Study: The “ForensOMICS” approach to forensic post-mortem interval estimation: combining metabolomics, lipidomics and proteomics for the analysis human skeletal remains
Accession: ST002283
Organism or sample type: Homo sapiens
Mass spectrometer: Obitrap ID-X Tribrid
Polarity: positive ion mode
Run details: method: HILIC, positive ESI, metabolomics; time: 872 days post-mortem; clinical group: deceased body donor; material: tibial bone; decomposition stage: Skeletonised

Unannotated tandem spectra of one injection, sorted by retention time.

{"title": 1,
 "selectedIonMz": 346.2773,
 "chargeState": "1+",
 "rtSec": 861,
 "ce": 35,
 "Mz": [61.8947,75.0256,79.0746,93.0362,117.0725,131.8550,147.9473,171.0404,292.1792,304.2291,326.0097],
 "y": [91,684,90,999,442,85,78,86,91,839,92]}

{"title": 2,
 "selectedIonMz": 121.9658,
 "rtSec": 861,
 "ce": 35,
 "Mz": [78.0631,80.0488,87.0528,90.1118,94.0645],
 "y": [512,874,477,513,999]}

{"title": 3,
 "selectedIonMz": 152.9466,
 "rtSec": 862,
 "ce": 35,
 "Mz": [54.0030,92.0590,107.0004,126.0545,130.0163],
 "y": [487,492,564,392,999]}

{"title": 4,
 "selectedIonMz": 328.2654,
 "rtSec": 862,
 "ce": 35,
 "Mz": [61.9574,61.9607,75.0256,90.0803,93.0361,98.9837,117.0727,133.0853,155.1884,181.2124,281.9572,304.2295,313.1942],
 "y": [200,223,655,224,898,999,479,274,225,214,204,354,196]}

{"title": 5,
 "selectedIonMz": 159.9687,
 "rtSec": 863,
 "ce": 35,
 "Mz": [54.9415,92.0522,93.0361,112.0961,138.9905,150.9062],
 "y": [397,999,677,355,347,424]}

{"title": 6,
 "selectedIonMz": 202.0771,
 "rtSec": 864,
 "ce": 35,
 "Mz": [56.1754,56.3290,56.6069,61.9103,74.1474,79.4247,104.4426,129.2936,147.3333,147.3416,147.3509,147.3591,147.3688,147.3774,162.6600,173.4612,194.9952,202.0770],
 "y": [37,36,33,31,35,37,32,31,36,38,44,75,57,43,35,80,31,999]}

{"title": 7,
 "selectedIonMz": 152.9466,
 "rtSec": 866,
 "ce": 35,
 "Mz": [52.7344,57.7888,66.7376,88.5248,102.0216,107.0002,130.0162],
 "y": [443,448,424,408,999,913,762]}

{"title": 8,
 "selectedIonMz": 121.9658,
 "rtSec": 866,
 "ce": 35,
 "Mz": [62.9288,93.0570,94.0648,114.8483],
 "y": [523,581,999,502]}

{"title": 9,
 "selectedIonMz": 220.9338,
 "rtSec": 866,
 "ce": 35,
 "Mz": [55.0436,55.0507,56.9115,85.0219,90.8886,90.9762,131.8999,140.1848,179.8554,196.9583,219.1978],
 "y": [271,170,147,183,174,999,178,179,191,166,195]}

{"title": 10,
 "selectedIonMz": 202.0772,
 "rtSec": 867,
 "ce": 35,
 "Mz": [53.8942,66.0306,127.0437,159.0672,202.0769],
 "y": [35,33,38,33,999]}

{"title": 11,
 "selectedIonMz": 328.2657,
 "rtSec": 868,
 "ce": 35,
 "Mz": [75.0257,93.0361,97.0626,98.9837,117.0722,190.1400,221.9962,304.2305],
 "y": [536,860,147,999,179,155,141,304]}

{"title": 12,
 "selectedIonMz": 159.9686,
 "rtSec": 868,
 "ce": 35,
 "Mz": [66.8354,69.1908,70.0193,75.2491,77.2465,84.6343,89.6447,90.8161,92.0521,93.0362,108.5470,146.7555],
 "y": [374,405,518,458,422,365,406,383,619,999,454,430]}

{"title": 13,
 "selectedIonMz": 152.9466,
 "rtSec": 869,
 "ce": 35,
 "Mz": [52.0407,102.0215,107.0003,108.0436,130.0163],
 "y": [344,630,999,509,650]}

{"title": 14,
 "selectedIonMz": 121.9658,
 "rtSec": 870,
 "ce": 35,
 "Mz": [53.9512,62.9288,79.0413,80.0492],
 "y": [579,999,547,728]}

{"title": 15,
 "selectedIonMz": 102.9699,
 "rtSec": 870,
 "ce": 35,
 "Mz": [51.1967,61.3704,70.2426,72.4921,78.5416,84.5378,85.6885,86.0596,92.9273,98.4238],
 "y": [107,115,124,128,126,123,121,999,166,121]}

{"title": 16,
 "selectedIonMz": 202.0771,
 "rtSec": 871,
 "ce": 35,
 "Mz": [109.0280,153.0962,167.0945,197.8902,202.0769],
 "y": [26,33,27,33,999]}

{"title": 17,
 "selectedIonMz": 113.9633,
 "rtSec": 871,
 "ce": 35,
 "Mz": [77.9854,88.9316],
 "y": [999,872]}

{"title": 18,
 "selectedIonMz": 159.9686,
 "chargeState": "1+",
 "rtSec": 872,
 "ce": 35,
 "Mz": [51.9364,91.0573,92.0520,93.0363,141.0532],
 "y": [447,432,949,999,565]}

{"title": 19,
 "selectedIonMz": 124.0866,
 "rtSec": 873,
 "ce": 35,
 "Mz": [112.0387,124.0864],
 "y": [637,999]}

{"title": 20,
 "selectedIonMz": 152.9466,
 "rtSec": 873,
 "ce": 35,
 "Mz": [80.0490,88.9897,102.0214,107.0003,108.0437,130.0160],
 "y": [692,742,803,999,722,871]}

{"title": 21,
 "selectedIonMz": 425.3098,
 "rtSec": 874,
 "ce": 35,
 "Mz": [82.0920,138.1586,184.8372,270.8473,295.3457,312.3059,329.9854],
 "y": [839,753,789,961,868,999,755]}

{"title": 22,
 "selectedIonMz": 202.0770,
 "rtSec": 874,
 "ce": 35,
 "Mz": [64.1518,75.6855,79.8761,83.9372,96.6590,173.4563,173.4645,179.4282,202.0768],
 "y": [31,39,30,29,31,50,48,28,999]}

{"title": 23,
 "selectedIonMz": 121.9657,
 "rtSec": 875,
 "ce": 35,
 "Mz": [52.0607,53.0170,57.0002,62.9067,80.0491,93.0568,94.0647,105.0694,119.1418],
 "y": [376,336,430,411,584,999,535,555,487]}

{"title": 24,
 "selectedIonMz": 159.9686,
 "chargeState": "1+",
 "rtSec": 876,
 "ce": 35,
 "Mz": [75.0259,92.0523,93.0363,136.0419],
 "y": [484,742,999,413]}

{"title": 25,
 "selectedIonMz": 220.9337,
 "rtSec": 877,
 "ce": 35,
 "Mz": [58.9158,61.4552,64.6078,90.9762,110.5071,141.4820,161.6161,173.4559,173.4652],
 "y": [201,211,239,999,213,228,208,712,536]}

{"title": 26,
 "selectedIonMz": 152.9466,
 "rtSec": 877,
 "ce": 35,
 "Mz": [80.0491,102.0215,107.0003,108.0440,134.1015],
 "y": [820,763,999,747,411]}

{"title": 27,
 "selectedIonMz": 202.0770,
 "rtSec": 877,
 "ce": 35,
 "Mz": [61.9280,102.0911,200.0618,202.0769],
 "y": [34,44,31,999]}

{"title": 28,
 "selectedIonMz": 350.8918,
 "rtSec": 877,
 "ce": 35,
 "Mz": [77.0030,90.1122,90.9762,94.0844,207.1960,214.9302,232.9277,282.9044,346.4135],
 "y": [321,340,999,352,395,390,310,451,342]}

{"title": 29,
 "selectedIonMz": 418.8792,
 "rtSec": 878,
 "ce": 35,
 "Mz": [71.0851,85.1007,90.9763,149.0227,231.9740,282.9037,284.2337,313.8292,318.7885,331.6525],
 "y": [621,473,461,999,308,830,321,293,324,367]}

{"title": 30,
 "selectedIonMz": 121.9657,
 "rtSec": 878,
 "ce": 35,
 "Mz": [66.0204,68.9075,80.0493,93.0570,94.0648],
 "y": [706,593,562,984,999]}
